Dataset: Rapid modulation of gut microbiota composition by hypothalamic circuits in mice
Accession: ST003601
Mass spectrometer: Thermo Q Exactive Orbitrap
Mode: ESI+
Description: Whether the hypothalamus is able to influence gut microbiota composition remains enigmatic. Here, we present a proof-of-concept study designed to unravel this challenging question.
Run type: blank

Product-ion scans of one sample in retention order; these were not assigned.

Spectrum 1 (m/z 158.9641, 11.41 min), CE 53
72.0445, 30
90.9767, 100
114.0665, 29
119.0648, 28

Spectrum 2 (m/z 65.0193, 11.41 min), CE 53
54.3398, 100
56.0785, 92
59.1951, 95

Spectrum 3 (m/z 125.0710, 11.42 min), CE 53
66.9954, 24
71.9315, 24
92.0051, 35
125.0714, 100

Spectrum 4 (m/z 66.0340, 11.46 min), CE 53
55.3609, 4
64.0469, 3
66.0340, 100

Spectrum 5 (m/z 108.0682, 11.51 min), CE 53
53.1789, 78
63.9889, 100
65.2239, 87
71.1407, 91
76.5258, 100
84.1234, 93

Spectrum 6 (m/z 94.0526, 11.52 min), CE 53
52.0186, 100
53.0263, 56
94.0525, 82

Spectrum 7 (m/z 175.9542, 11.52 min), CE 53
109.2529, 99
160.2880, 100

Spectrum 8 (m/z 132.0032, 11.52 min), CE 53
72.0808, 80
78.0188, 59
83.0949, 62
90.9769, 73
92.0052, 100

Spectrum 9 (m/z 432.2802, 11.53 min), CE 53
89.0600, 46
92.0007, 60
415.2520, 100
432.2813, 81

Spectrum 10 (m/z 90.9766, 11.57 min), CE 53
50.0155, 69
54.3668, 43
56.7324, 41
73.0842, 100
73.2525, 53
84.1835, 52

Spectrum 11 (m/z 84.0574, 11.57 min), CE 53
56.0496, 51
57.0498, 48
74.9985, 43
84.0557, 100

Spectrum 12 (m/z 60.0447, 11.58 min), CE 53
60.0448, 6
60.0560, 2
60.0812, 100

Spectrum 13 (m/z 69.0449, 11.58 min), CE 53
66.8190, 2
69.0449, 100

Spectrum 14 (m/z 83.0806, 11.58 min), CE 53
53.9497, 100
54.2354, 100
57.4818, 83
70.6136, 91
74.2336, 94
76.6975, 95

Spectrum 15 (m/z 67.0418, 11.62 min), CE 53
51.8702, 100
53.2362, 91
53.7720, 91
58.3526, 95

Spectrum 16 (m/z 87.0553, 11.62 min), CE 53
55.2072, 3
64.6228, 3
75.3366, 3
87.0554, 100

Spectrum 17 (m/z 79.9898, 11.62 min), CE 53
53.0221, 98
56.2470, 63
64.4640, 74
69.4451, 100
71.1701, 73

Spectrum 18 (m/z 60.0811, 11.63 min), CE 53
60.0447, 8
60.0560, 2
60.0812, 100

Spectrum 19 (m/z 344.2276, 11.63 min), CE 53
87.9717, 18
92.0008, 24
187.0798, 22
317.0562, 22
327.2006, 100
344.2278, 23

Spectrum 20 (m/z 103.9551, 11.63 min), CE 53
58.0654, 66
60.0811, 46
62.0602, 59
84.0494, 31
86.0964, 43
92.0010, 100
92.0061, 42

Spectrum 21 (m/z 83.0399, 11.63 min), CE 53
52.5791, 100
59.5983, 100
77.5406, 97

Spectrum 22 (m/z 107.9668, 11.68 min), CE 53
60.1561, 93
88.2408, 100

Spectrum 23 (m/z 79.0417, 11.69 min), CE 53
51.0111, 4
52.0187, 100
52.8005, 4
57.1046, 4
59.5786, 4
63.9979, 9
79.0415, 7

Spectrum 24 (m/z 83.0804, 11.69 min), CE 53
56.2158, 100
62.6542, 85
62.6649, 88
63.7103, 92

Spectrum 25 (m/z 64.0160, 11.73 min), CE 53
53.0870, 43
53.0917, 42
58.3553, 52
64.0185, 100

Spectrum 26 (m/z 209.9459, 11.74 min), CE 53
54.3310, 59
54.6969, 68
56.2050, 54
56.8915, 56
62.3598, 60
73.8618, 66
92.0006, 100
110.7289, 89
195.5458, 79

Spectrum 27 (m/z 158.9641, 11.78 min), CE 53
50.6639, 33
64.1963, 30
69.4924, 39
72.5459, 33
90.9767, 100
105.2725, 36
114.0660, 49
116.4219, 36
147.3732, 38

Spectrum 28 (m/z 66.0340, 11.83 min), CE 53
66.0341, 100

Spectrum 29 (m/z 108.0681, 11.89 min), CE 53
60.6351, 99
76.1525, 100

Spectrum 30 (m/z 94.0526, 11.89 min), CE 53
52.0187, 100
56.2137, 51
92.0029, 60
